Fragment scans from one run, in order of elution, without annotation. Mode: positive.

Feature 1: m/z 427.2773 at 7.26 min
                   mz    Relative intensity
               94.071                   745
              107.071                   688
              133.088                  1404
              141.960                   745
              151.098                  3208
              152.098                  1060
              153.068                   774
              188.132                   974
              195.117                   716
              197.227                   831
              258.120                   774
              322.291                   716
              347.317                  9999
              348.320                  1376

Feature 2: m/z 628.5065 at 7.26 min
                   mz    Relative intensity
              103.071                   591
              133.087                   928
              146.092                   570
              197.146                   570
              268.889                   548
              329.305                  1244
              371.232                   801
              415.259                   823
              490.272                   570
              611.474                  3376
              612.481                  1582
              613.483                   886
              620.410                   886
              628.501                  9999

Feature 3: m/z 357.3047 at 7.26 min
                   mz    Relative intensity
              105.033                  1153
              105.075                   601
              110.106                   551
              111.083                   601
              163.075                  2832
              193.056                   551
              208.141                   627
              247.241                  1278
              265.253                  2306
              266.256                   902
              339.291                  1754
              339.392                   601
              340.289                   952
              355.262                  9999

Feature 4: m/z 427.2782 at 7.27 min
                   mz    Relative intensity
              127.148                   687
              128.067                   636
              133.084                  1323
              134.088                   814
              151.096                  8319
              152.101                   636
              159.119                   636
              175.150                   636
              347.315                  9999
              348.319                  2697
              349.322                   788
              409.290                   636
              411.163                   662
              412.323                   662

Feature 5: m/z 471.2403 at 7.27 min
                   mz    Relative intensity
              109.103                   752
              141.099                   784
              142.938                   721
              209.192                   721
              227.134                  1442
              249.185                   846
              308.148                   752
              315.182                   721
              319.218                   690
              331.674                   752
              409.333                   878
              437.342                  1066
              453.335                  1066
              471.237                  9999

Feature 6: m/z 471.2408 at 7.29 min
                   mz    Relative intensity
               97.062                   303
              126.103                   269
              142.938                  1201
              147.120                   438
              161.131                   258
              189.160                   415
              207.121                   258
              357.238                   269
              391.292                   292
              439.351                   370
              455.340                   505
              468.330                   359
              469.287                   606
              471.239                  9999

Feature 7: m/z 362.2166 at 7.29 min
                   mz    Relative intensity
              105.033                  1250
              151.096                   554
              163.076                  2138
              176.062                  1301
              177.070                  1224
              178.072                   425
              203.074                  3093
              204.079                  3093
              205.080                   503
              232.076                  6210
              233.077                  1199
              250.086                  9999
              251.091                  1816
              319.224                   464

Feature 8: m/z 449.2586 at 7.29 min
                   mz    Relative intensity
               91.052                   915
              107.086                   558
              122.073                   648
              143.109                  1629
              147.113                   580
              167.073                   603
              177.081                   558
              189.170                   580
              199.176                   558
              369.296                  9999
              370.136                   625
              370.298                  3281
              384.184                   648
              447.319                  1183

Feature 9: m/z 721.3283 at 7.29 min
                   mz    Relative intensity
              105.030                  1206
              122.106                   435
              177.091                  1055
              232.074                   637
              250.085                   737
              309.287                   452
              355.259                   603
              356.262                   603
              365.139                   569
              378.292                   452
              418.311                   452
              657.959                   452
              719.476                   687
              721.320                  9999

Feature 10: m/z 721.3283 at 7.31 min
                   mz    Relative intensity
              105.035                  2167
              111.044                  1055
              204.075                  1000
              232.075                   917
              250.083                  1278
              255.130                   778
              345.243                   806
              356.260                   833
              379.200                   833
              379.279                   861
              440.073                   806
              705.451                   806
              719.449                  1083
              721.318                  9999

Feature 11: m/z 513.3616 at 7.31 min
                   mz    Relative intensity
              133.103                  1056
              142.937                  1286
              210.119                   858
              280.111                   825
              293.175                   858
              347.252                   825
              381.272                  1254
              397.273                  2607
              398.271                  1352
              438.311                  1023
              455.307                  3037
              510.320                   891
              511.340                  4025
              513.357                  9999

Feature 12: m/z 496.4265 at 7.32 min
                   mz    Relative intensity
              133.085                  1041
              177.113                  1770
              197.228                   590
              221.138                   582
              283.175                  3020
              284.177                   799
              285.278                  1172
              329.304                   660
              413.323                  1474
              414.325                  1025
              415.333                   435
              479.394                  9999
              480.395                  3415
              496.419                  3027

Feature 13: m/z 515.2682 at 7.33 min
                   mz    Relative intensity
              139.070                   573
              142.936                   528
              153.107                   688
              160.120                   550
              228.178                   596
              397.272                  2751
              398.281                   848
              411.307                   848
              436.399                   986
              439.283                   986
              455.308                  1514
              512.338                   963
              513.355                  6674
              515.262                  9999

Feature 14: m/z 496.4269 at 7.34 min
                   mz    Relative intensity
              133.087                  1625
              177.114                  1114
              239.150                   564
              283.175                  2228
              284.179                   682
              285.274                  1009
              329.309                   983
              413.322                  4389
              414.326                  2267
              415.328                   865
              465.319                   629
              479.393                  9999
              480.397                  3918
              481.401                   852

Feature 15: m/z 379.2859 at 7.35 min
                   mz    Relative intensity
              123.123                  4463
              153.127                  3926
              177.086                  3748
              178.069                  3748
              187.155                  5000
              203.071                  3748
              216.136                  3748
              232.077                  6423
              250.086                  9999
              259.044                  3926
              329.249                  3569
              335.170                  3569
              338.176                  3748
              339.167                  4106

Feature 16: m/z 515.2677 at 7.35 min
                   mz    Relative intensity
              246.153                   892
              283.264                  1077
              371.257                  1230
              397.269                  2400
              398.276                   984
              411.281                  1477
              411.318                   954
              413.214                  1323
              436.399                  1077
              439.290                  1200
              454.312                  1169
              455.312                  2983
              513.353                  6552
              515.261                  9999

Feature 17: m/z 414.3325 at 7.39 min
                   mz    Relative intensity
              107.051                  1643
              123.081                  1643
              123.120                  1712
              183.207                  1575
              185.134                  1438
              203.182                  4384
              239.169                  1507
              265.250                  1438
              269.233                  1507
              287.203                  1507
              295.260                  2739
              301.225                  1985
              371.172                  1712
              414.327                  9999

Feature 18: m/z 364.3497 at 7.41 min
                   mz    Relative intensity
              145.025                  4807
              147.116                  5576
              151.096                  4231
              169.016                  4807
              226.161                  4807
              227.062                  5000
              237.157                  4614
              251.100                  4231
              253.251                  4614
              265.224                  4614
              283.690                  5000
              328.304                  5190
              347.315                  9999
              348.311                  4231

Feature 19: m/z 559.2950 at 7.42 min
                   mz    Relative intensity
              123.079                   280
              137.133                   270
              142.937                   467
              166.041                   259
              255.231                   270
              280.231                   311
              303.229                   405
              367.302                   259
              392.285                   311
              480.427                   301
              481.428                   290
              554.274                   290
              557.371                   270
              559.288                  9999

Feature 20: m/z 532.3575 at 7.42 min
                   mz    Relative intensity
              119.086                  1655
              177.110                  1330
              239.096                   909
              239.144                  1330
              257.177                   812
              327.217                   974
              372.264                  1330
              398.277                   909
              435.367                  9999
              436.369                  2597
              452.394                  4968
              453.397                  2954
              529.346                  3051
              530.361                   942

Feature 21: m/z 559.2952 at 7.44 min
                   mz    Relative intensity
              142.938                   623
              237.071                   145
              309.282                   138
              347.258                   111
              348.260                   107
              391.274                   107
              435.373                   111
              439.337                   180
              455.333                   478
              480.423                   277
              481.423                   163
              556.375                   142
              557.385                   187
              559.288                  9999

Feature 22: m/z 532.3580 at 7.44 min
                   mz    Relative intensity
              133.085                   842
              309.284                  1020
              313.274                   776
              413.256                   754
              435.367                  9999
              436.371                  3215
              437.379                  1086
              452.394                  6498
              453.288                   732
              453.397                  1153
              454.382                   798
              529.348                  2217
              530.352                  2328
              532.359                   820

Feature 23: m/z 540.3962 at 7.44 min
                   mz    Relative intensity
              109.100                   531
              135.118                   796
              137.133                   918
              140.076                   735
              185.161                   490
              252.243                   898
              409.095                   510
              457.349                  9999
              458.353                  4794
              459.358                  1816
              502.472                   612
              506.373                   551
              538.303                   510
              540.389                  2673

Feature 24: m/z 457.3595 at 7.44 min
                   mz    Relative intensity
              125.098                  5216
              161.103                  5000
              171.027                  5869
              187.096                  7171
              203.143                  5000
              217.035                  5216
              218.037                  5000
              250.961                  5000
              257.109                  5216
              260.223                  5216
              283.167                  5000
              283.267                  5432
              311.263                  9999
              439.354                  6738

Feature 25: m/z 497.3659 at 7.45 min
                   mz    Relative intensity
              128.078                   679
              151.018                   631
              157.121                   728
              162.124                   679
              194.132                   655
              221.139                   631
              267.115                   655
              311.255                   728
              381.277                  2549
              382.281                   850
              439.317                  1650
              479.389                   655
              495.339                  2087
              497.360                  9999

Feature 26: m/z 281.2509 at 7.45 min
                   mz    Relative intensity
               97.101                  1863
              109.100                  2959
              121.101                  1891
              123.116                  2602
              133.100                  2411
              137.095                  2219
              149.131                  2082
              161.132                  1891
              165.128                  2246
              179.181                  2109
              193.158                  2356
              245.226                  9672
              263.236                  9999
              264.241                  3589

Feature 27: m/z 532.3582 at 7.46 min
                   mz    Relative intensity
              133.090                   952
              257.173                  1206
              309.277                  1111
              397.275                  2380
              413.273                  1365
              435.369                  9999
              436.370                  3491
              437.370                  1269
              438.383                   952
              452.396                  5331
              453.390                   952
              514.346                   920
              529.350                  3078
              530.355                  2412

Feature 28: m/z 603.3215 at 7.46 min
                   mz    Relative intensity
              107.005                   487
              166.008                   605
              239.085                   516
              325.215                   605
              335.158                   796
              337.208                   546
              352.161                   590
              429.296                   531
              483.367                   487
              499.357                   546
              500.369                   546
              524.459                   619
              601.399                   649
              603.315                  9999

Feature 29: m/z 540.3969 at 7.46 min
                   mz    Relative intensity
               95.049                   989
              105.073                   813
              130.079                   813
              189.126                   848
              251.230                  1943
              263.191                   954
              269.247                  1343
              311.195                  1131
              457.347                  9999
              458.352                  6288
              459.356                  1449
              504.326                   883
              538.445                   883
              540.395                  1872

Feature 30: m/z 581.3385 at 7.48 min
                   mz    Relative intensity
               89.062                   580
              134.087                   603
              178.120                   603
              182.820                   648
              221.136                   603
              309.278                   603
              310.282                   759
              384.259                   714
              458.357                   781
              481.415                  1005
              501.377                  9999
              502.378                  3371
              503.387                  1161
              579.374                   848

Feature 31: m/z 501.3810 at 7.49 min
                   mz    Relative intensity
              107.084                  3386
              141.120                  3386
              177.097                  3386
              207.138                  4032
              227.128                  5483
              228.049                  3386
              295.227                  3870
              309.280                  3386
              382.278                  3386
              449.318                  3386
              481.843                  3870
              485.383                  3548
              498.365                  4032
              499.374                  9999

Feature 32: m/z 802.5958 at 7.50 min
                   mz    Relative intensity
              111.079                   935
              255.234                  1097
              265.161                  1016
              276.007                   894
              283.264                  9999
              284.266                  2114
              284.326                   813
              292.215                   975
              682.663                   935
              759.415                   854
              799.454                  1057
              799.546                  1382
              800.061                   935
              802.591                  9023

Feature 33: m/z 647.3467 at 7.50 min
                   mz    Relative intensity
              141.115                   493
              142.938                   454
              171.113                   316
              266.111                   328
              331.218                   316
              396.313                   303
              413.272                   341
              499.302                   328
              527.392                  1919
              528.393                   985
              543.365                   392
              544.386                   353
              645.409                   379
              647.340                  9999

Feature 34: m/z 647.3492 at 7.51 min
                   mz    Relative intensity
              142.940                   438
              239.086                   334
              255.148                   169
              265.100                   378
              266.106                   249
              347.251                   189
              391.279                   174
              479.332                   184
              527.389                  1394
              528.397                   543
              567.380                   339
              645.442                   378
              645.479                   214
              647.340                  9999

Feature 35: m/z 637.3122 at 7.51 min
                   mz    Relative intensity
              141.071                   867
              147.115                  1289
              163.018                   911
              227.047                  1222
              257.062                   822
              260.993                   733
              337.025                  3423
              393.077                  1022
              502.371                  1244
              525.177                   733
              581.245                  2023
              582.242                   889
              635.424                   778
              637.306                  9999

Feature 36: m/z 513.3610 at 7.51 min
                   mz    Relative intensity
              177.091                  2175
              183.098                  1136
              285.179                  1948
              309.278                  2304
              353.245                  2046
              354.250                  2273
              355.259                  1396
              371.252                  2531
              381.273                  2077
              397.268                  2175
              455.311                  2402
              456.319                  1461
              511.341                  4025
              513.354                  9999

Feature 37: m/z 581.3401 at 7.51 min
                   mz    Relative intensity
              164.069                   398
              171.110                   352
              209.080                   413
              223.130                   352
              264.053                   367
              295.189                   367
              313.218                   367
              326.233                   367
              350.215                   352
              498.424                   673
              501.375                  9999
              502.380                  2783
              503.380                   566
              579.369                  1330

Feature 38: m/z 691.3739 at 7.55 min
                   mz    Relative intensity
              217.125                   178
              237.070                   211
              243.115                   194
              283.112                   200
              527.377                   178
              571.419                  1981
              572.419                   483
              573.423                   216
              589.426                   294
              590.431                   505
              591.431                   494
              612.494                   327
              689.435                   194
              691.367                  9999

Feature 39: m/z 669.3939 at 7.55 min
                   mz    Relative intensity
              133.085                   467
              196.065                   523
              283.264                  2374
              284.265                   617
              505.389                   486
              545.394                  1495
              568.436                   804
              586.478                   654
              589.427                  9999
              590.429                  5795
              591.429                  1495
              653.470                  1215
              654.517                   729
              667.470                  1140

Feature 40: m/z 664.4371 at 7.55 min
                   mz    Relative intensity
              108.092                   723
              124.992                   813
              131.067                   753
              177.118                   753
              265.166                   723
              279.243                   783
              283.274                   723
              304.984                   783
              507.322                  1084
              567.446                  4909
              584.470                  9999
              585.475                  3493
              586.485                  1205
              589.427                  3886

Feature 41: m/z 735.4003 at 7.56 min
                   mz    Relative intensity
              239.088                   504
              309.123                  1008
              440.333                   488
              527.391                   536
              615.443                  3510
              616.448                  1165
              631.443                   520
              633.455                   567
              634.455                  1134
              635.459                   803
              648.338                   504
              655.491                   488
              731.564                   504
              735.391                  9999

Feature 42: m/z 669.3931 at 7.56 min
                   mz    Relative intensity
              169.197                   493
              283.263                  2353
              284.267                   894
              545.399                  1113
              585.480                  1040
              586.476                   985
              589.429                  9999
              590.429                  4416
              591.437                   803
              592.430                   712
              626.429                   584
              653.488                   748
              654.478                   693
              667.474                   730

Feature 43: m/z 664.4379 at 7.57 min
                   mz    Relative intensity
              109.103                  1111
              133.085                  1025
              159.118                  1025
              181.125                   983
              339.721                  1282
              383.145                   983
              493.292                   983
              547.852                   983
              567.449                  2778
              568.458                  1239
              584.474                  9999
              585.482                  3120
              586.474                  1666
              589.426                  1410

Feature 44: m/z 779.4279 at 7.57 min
                   mz    Relative intensity
               95.088                   552
              127.072                   483
              172.069                   506
              196.129                   621
              211.100                   598
              226.047                   644
              307.151                   552
              627.395                   529
              659.469                  3195
              660.481                  1540
              677.482                  1011
              678.490                  1494
              679.488                   965
              779.422                  9999

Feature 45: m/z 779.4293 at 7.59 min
                   mz    Relative intensity
              145.018                   397
              221.154                   397
              239.083                   433
              362.199                   469
              480.334                   433
              650.425                   451
              659.473                  4477
              660.486                   993
              677.479                   740
              678.481                   758
              679.495                   487
              680.498                   740
              777.387                   487
              779.420                  9999

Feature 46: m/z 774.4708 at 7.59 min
                   mz    Relative intensity
              327.077                   234
              394.277                   278
              454.983                   234
              461.255                   243
              659.464                   377
              672.516                   252
              673.532                   323
              674.525                   261
              677.478                  9999
              678.483                  3637
              679.493                  1222
              680.494                   287
              755.383                   225
              771.471                   305

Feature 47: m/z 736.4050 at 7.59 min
                   mz    Relative intensity
              209.077                  1294
              309.128                  1692
              365.130                  1791
              391.273                  1742
              395.296                  1443
              436.301                  1294
              615.442                  7463
              616.447                  2538
              617.445                  1543
              633.454                  1742
              635.450                  1393
              635.487                  1791
              733.479                  3085
              736.398                  9999

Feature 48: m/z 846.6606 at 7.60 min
                   mz    Relative intensity
              115.113                   456
              116.120                   410
              173.154                  1181
              174.157                   614
              231.195                   882
              313.206                   488
              347.277                   520
              551.435                   945
              589.486                   410
              767.540                   488
              829.619                   819
              830.660                   520
              844.534                   520
              846.651                  9999

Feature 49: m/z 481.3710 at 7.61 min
                   mz    Relative intensity
               93.072                  2500
              122.027                  2685
              141.075                  2592
              210.093                  2500
              237.215                  3334
              238.116                  2406
              243.183                  2500
              247.115                  2592
              255.196                  2500
              438.054                  2500
              441.222                  5832
              478.337                  3055
              479.345                  9999
              479.482                  2500

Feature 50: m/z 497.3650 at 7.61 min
                   mz    Relative intensity
              102.066                   535
              166.142                   581
              181.123                   581
              210.116                   674
              303.189                  1256
              355.261                   698
              381.277                   581
              382.270                   558
              421.305                   581
              457.327                   698
              494.319                  1186
              494.361                   698
              495.343                  1860
              497.358                  9999

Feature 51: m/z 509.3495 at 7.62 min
                   mz    Relative intensity
              131.084                   337
              134.107                   307
              185.129                   291
              205.191                   261
              221.225                   299
              239.237                   675
              257.247                   552
              277.883                   276
              354.257                   291
              383.317                   299
              427.330                   429
              441.230                   299
              507.360                   422
              509.345                  9999

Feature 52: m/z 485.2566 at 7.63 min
                   mz    Relative intensity
              142.939                   924
              197.122                   454
              213.112                   622
              231.122                  1698
              232.126                   605
              313.274                  1395
              314.278                   454
              441.228                  1597
              442.222                   756
              467.368                   521
              469.352                   622
              482.367                  1311
              483.373                  1428
              485.251                  9999

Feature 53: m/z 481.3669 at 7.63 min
                   mz    Relative intensity
              199.153                   415
              203.177                   383
              237.215                   543
              240.114                   399
              281.801                   383
              369.300                   431
              398.310                   527
              399.283                   511
              441.226                  2380
              442.230                  1022
              478.338                   751
              478.395                   447
              479.346                   991
              481.364                  9999

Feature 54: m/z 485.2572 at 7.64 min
                   mz    Relative intensity
              119.084                   501
              123.117                   425
              213.111                   895
              231.119                   940
              313.273                  1244
              337.288                   395
              441.224                   546
              467.370                   425
              469.352                   683
              482.367                  2185
              483.310                   485
              483.373                  1745
              483.437                   425
              485.251                  9999

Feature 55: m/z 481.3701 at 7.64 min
                   mz    Relative intensity
              109.979                   464
              131.042                   487
              167.072                   597
              171.053                   553
              181.125                   641
              191.108                   464
              194.157                   464
              310.302                   509
              397.307                   686
              441.230                   575
              463.262                   752
              478.791                   509
              479.344                  2389
              481.365                  9999

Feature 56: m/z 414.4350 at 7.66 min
                   mz    Relative intensity
              107.072                   895
              123.112                   856
              169.114                   817
              215.172                  1284
              305.168                   934
              317.307                  2062
              347.360                   856
              379.308                  1167
              396.421                  5019
              397.426                  1245
              410.214                   856
              411.310                  1712
              412.313                  3425
              414.431                  9999

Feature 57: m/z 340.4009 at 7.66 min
                   mz    Relative intensity
               97.101                  3455
              105.036                  5305
              111.047                  2468
              129.062                  3332
              163.075                  9999
              197.147                  2591
              216.186                  3084
              233.224                  2961
              303.299                  3084
              303.735                  2961
              305.289                  3209
              328.211                  2837
              338.106                  3084

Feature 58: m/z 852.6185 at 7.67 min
                   mz    Relative intensity
              125.096                   656
              231.191                   709
              339.291                   735
              365.130                   656
              419.250                   918
              442.231                   630
              447.289                   630
              517.723                   604
              585.982                   604
              807.994                  1390
              848.672                   892
              849.529                   709
              849.647                   735
              852.606                  9999

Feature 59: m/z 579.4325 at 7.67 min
                   mz    Relative intensity
              102.076                  2842
              133.084                  7275
              185.137                  2727
              249.163                  2727
              267.122                  2727
              320.719                  3295
              329.729                  3068
              419.316                  3637
              441.227                  3523
              570.914                  9999
              571.429                  3863
              571.923                  2842
              576.389                  4888
              577.324                  3295

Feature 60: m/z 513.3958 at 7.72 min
                   mz    Relative intensity
              133.083                  3091
              207.086                  2782
              243.129                  3091
              245.148                  3606
              415.289                  3710
              451.850                  3091
              455.323                  3504
              458.325                  2782
              481.337                  4224
              504.870                  9791
              505.377                  9999
              507.353                  3710
              510.084                  2782
              511.339                  5975

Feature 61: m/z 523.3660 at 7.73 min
                   mz    Relative intensity
               93.070                   129
              119.086                   145
              125.096                   262
              127.112                   145
              143.106                   496
              147.114                   137
              149.097                   165
              209.154                   496
              489.363                   222
              490.368                   145
              507.362                   173
              521.210                   218
              521.343                   972
              523.359                  9999

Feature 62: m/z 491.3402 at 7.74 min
                   mz    Relative intensity
              125.097                  1666
              127.109                  1048
              149.133                  1451
              166.090                  1478
              177.112                  1075
              187.089                   806
              221.133                  1156
              270.231                  1048
              362.222                  1022
              373.207                   806
              439.359                   806
              483.360                   968
              489.357                  1344
              491.334                  9999

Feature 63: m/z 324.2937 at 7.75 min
                   mz    Relative intensity
               95.086                  1433
              107.084                  1598
              111.116                  1460
              143.109                  1570
              153.127                  2176
              185.152                  1460
              191.181                  1433
              199.167                  1791
              213.178                  1488
              247.243                  6088
              248.241                  1817
              265.252                  9999
              266.257                  1846
              283.263                  3498

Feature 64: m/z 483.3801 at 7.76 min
                   mz    Relative intensity
              142.937                   627
              177.113                   424
              199.114                   443
              209.158                   424
              215.128                   664
              215.207                   424
              408.086                   461
              438.086                   480
              441.335                   646
              451.334                   701
              455.330                   498
              480.344                   978
              481.363                  9999
              483.379                  6474

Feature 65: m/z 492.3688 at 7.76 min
                   mz    Relative intensity
              135.117                  1520
              137.130                  1320
              159.117                  1479
              175.132                  1960
              199.131                  2200
              201.160                  2200
              221.138                  1599
              362.222                  1320
              373.215                  1680
              439.355                  1400
              457.372                  2161
              483.362                  2000
              489.361                  1440
              492.364                  9999

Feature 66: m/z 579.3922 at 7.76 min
                   mz    Relative intensity
               93.069                   441
              269.130                   463
              283.174                   463
              299.292                   507
              335.090                   485
              339.219                   507
              346.308                   507
              355.315                   463
              387.250                   507
              394.226                   793
              395.223                   815
              577.377                  1410
              577.453                   550
              579.387                  9999

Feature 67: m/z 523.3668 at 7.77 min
                   mz    Relative intensity
              109.100                   181
              159.108                   212
              175.151                   171
              201.162                   196
              283.178                   326
              309.277                   341
              310.292                   191
              367.336                   171
              479.398                   238
              480.404                   248
              489.357                   279
              507.414                   181
              521.347                  2724
              523.360                  9999

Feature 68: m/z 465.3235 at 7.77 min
                   mz    Relative intensity
               97.103                   513
              111.043                   603
              121.101                   536
              125.098                   469
              150.008                   513
              153.055                   491
              159.101                   446
              177.107                   469
              199.125                   558
              212.095                   513
              336.177                   737
              425.453                   491
              427.189                   536
              465.317                  9999

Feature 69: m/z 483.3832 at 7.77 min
                   mz    Relative intensity
              131.088                   559
              142.019                   489
              201.114                   489
              208.104                   513
              209.132                   536
              211.213                   559
              227.119                   606
              265.165                   489
              331.768                   489
              340.219                   583
              445.084                   583
              452.340                   699
              481.363                  9604
              483.377                  9999

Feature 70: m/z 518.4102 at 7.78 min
                   mz    Relative intensity
              105.032                  1424
              189.109                  1061
              227.127                  9999
              228.130                  1152
              243.119                  1758
              245.139                  8090
              246.141                  1909
              247.141                  1363
              313.273                  9726
              314.275                  2152
              481.351                  2181
              483.366                  6000
              484.369                  1243
              516.346                  1212

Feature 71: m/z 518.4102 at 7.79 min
                   mz    Relative intensity
               97.101                  1420
              177.091                  1111
              227.127                  8612
              243.118                  2376
              245.139                  9970
              246.140                  2778
              313.273                  9999
              314.276                  3549
              481.349                  5556
              482.354                  2871
              483.365                  6171
              484.373                  2561
              515.356                  1420
              516.341                  1049

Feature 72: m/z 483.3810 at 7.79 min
                   mz    Relative intensity
              109.103                   451
              133.082                   395
              192.184                   395
              194.154                   395
              195.122                   789
              205.197                   395
              223.077                   432
              239.240                   451
              283.224                   432
              291.192                   395
              339.226                   451
              436.340                   677
              481.361                  5771
              483.378                  9999

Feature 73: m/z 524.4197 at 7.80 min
                   mz    Relative intensity
              105.068                  1119
              109.102                   979
              143.108                  1049
              163.115                   944
              199.145                  1119
              209.077                  1364
              226.214                  1189
              257.246                   979
              283.178                  1119
              311.171                  1014
              489.359                  1538
              521.219                   944
              521.345                  9999
              522.346                  6993

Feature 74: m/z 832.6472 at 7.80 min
                   mz    Relative intensity
              133.085                  5212
              177.106                  2307
              221.137                  1880
              222.113                  1966
              234.976                  2051
              276.972                  1880
              313.306                  1794
              317.182                  1966
              353.220                  2051
              378.362                  1794
              387.289                  1794
              391.274                  1880
              815.604                  9999
              830.506                  2136

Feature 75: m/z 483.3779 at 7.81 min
                   mz    Relative intensity
              125.097                   291
              133.087                   437
              142.941                   280
              171.100                   392
              189.111                   302
              227.127                   470
              239.152                   358
              239.236                   370
              241.141                   325
              245.178                   280
              436.375                   403
              480.357                   549
              481.365                  8017
              483.371                  9999

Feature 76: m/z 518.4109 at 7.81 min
                   mz    Relative intensity
              125.101                   617
              177.086                   508
              227.128                  6752
              228.135                   635
              245.139                  3029
              250.155                   653
              309.272                   581
              313.274                  3794
              314.281                   944
              481.353                  1107
              483.367                  9999
              484.369                  3593
              485.374                   653
              515.368                   526

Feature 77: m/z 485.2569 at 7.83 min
                   mz    Relative intensity
              141.113                   170
              177.131                   170
              201.162                   185
              213.110                   244
              221.210                   170
              227.129                   414
              230.218                   178
              239.231                   385
              241.203                   170
              294.138                   178
              311.111                   178
              482.368                   681
              483.373                  3796
              485.251                  9999

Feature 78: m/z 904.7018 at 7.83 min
                   mz    Relative intensity
              115.110                   423
              173.154                  1206
              231.197                  1142
              289.241                   793
              383.313                   328
              405.321                   328
              463.262                   317
              481.370                   413
              485.252                   878
              541.406                   339
              887.676                   413
              888.683                   444
              901.590                   476
              904.696                  9999

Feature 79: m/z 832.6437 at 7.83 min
                   mz    Relative intensity
              133.088                   597
              157.103                   458
              233.181                   458
              243.174                   438
              345.968                   438
              476.360                   458
              485.260                   518
              486.248                   498
              487.243                   518
              501.005                   498
              525.246                   458
              801.552                   478
              830.542                   637
              832.632                  9999

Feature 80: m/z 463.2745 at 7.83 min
                   mz    Relative intensity
              115.112                   565
              137.026                   436
              138.141                   420
              167.042                   517
              187.104                   420
              223.064                   533
              225.046                   775
              313.268                   840
              383.315                  9999
              384.318                  1938
              385.318                   420
              449.375                   630
              461.360                   452
              463.271                  1001

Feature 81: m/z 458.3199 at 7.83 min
                   mz    Relative intensity
              107.085                   965
              109.102                  1140
              133.084                  1666
              145.104                   936
              149.132                  1140
              151.095                  2309
              313.275                  1023
              361.331                  9999
              362.334                  4619
              378.367                   965
              423.366                  1286
              425.327                  1140
              439.359                   965
              442.369                  1082

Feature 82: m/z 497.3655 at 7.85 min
                   mz    Relative intensity
              173.124                   784
              355.261                   765
              381.276                  6904
              382.278                  1988
              395.288                  1147
              413.308                   746
              414.309                   937
              423.285                  1033
              437.300                   765
              439.318                  2829
              440.319                  1033
              465.327                   803
              495.361                  5029
              497.359                  9999

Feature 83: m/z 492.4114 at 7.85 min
                   mz    Relative intensity
              107.086                  2605
              109.102                  2335
              119.086                  1108
              125.096                  2844
              135.116                  2185
              143.107                  9999
              144.108                  1946
              147.115                  1078
              159.114                  1138
              189.163                  1108
              191.178                  2275
              217.143                  1108
              229.198                  1348
              455.372                  2605

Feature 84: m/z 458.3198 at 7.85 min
                   mz    Relative intensity
              125.101                  1119
              149.129                  1481
              151.096                  2671
              152.098                  1263
              173.153                  1481
              177.162                  1553
              188.124                  1119
              191.180                  1841
              285.262                  1083
              361.332                  9999
              362.336                  4367
              423.366                  1047
              439.354                  1733
              455.309                  1191

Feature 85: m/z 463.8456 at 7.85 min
                   mz    Relative intensity
              117.093                   868
              173.152                  1067
              174.091                   769
              185.134                  1042
              214.158                  1489
              231.196                   769
              272.192                   695
              297.280                   819
              371.234                   769
              383.311                  9999
              384.319                  3647
              455.323                  2035
              455.836                   918
              463.842                  3176

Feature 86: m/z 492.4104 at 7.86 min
                   mz    Relative intensity
              107.085                  1140
              119.086                  1360
              121.102                  1360
              125.096                  8070
              133.100                  1250
              135.118                  1644
              139.109                  1294
              143.106                  9999
              144.109                  1448
              161.131                  1776
              191.179                  1404
              455.374                  2676
              456.376                  1908
              457.371                  1382

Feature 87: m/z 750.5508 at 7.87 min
                   mz    Relative intensity
              115.112                  5962
              173.154                  9999
              185.137                  5000
              241.203                  5194
              243.143                  4809
              270.218                  5576
              273.180                  6539
              289.275                  5385
              330.242                  6153
              397.334                  5385
              746.596                  8269
              747.333                  5771
              747.578                  5194
              748.591                  5194

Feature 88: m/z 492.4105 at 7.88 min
                   mz    Relative intensity
              107.086                  1402
              109.097                  1033
              119.087                   727
              121.099                   778
              125.096                  5624
              143.106                  9999
              151.115                   561
              159.115                   599
              257.224                   880
              381.314                   676
              441.371                   587
              442.385                   561
              455.372                   854
              457.359                   638

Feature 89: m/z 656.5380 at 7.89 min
                   mz    Relative intensity
              177.112                  1028
              199.097                   525
              221.136                   525
              284.266                   525
              313.318                   635
              357.351                   547
              415.256                  1116
              639.504                  4440
              640.503                  1794
              640.588                   722
              641.516                   788
              653.439                   569
              653.483                   788
              656.530                  9999

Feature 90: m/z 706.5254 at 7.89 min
                   mz    Relative intensity
              125.094                  3334
              164.120                  3200
              177.113                  2934
              243.130                  3467
              273.068                  3600
              365.132                  6134
              365.426                  3600
              470.813                  3200
              497.363                  3200
              603.372                  3600
              702.555                  9999
              703.470                  6134
              703.563                  3600
              704.468                  4002

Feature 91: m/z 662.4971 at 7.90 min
                   mz    Relative intensity
              109.100                   607
              140.047                   582
              141.114                   510
              177.111                   582
              192.151                   631
              199.114                   558
              283.110                   558
              311.157                   558
              351.284                   558
              427.769                   752
              642.527                   558
              658.523                   631
              659.535                   631
              662.489                  9999

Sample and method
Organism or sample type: Homo sapiens
Mass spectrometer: maXis
Material: skin swab
Data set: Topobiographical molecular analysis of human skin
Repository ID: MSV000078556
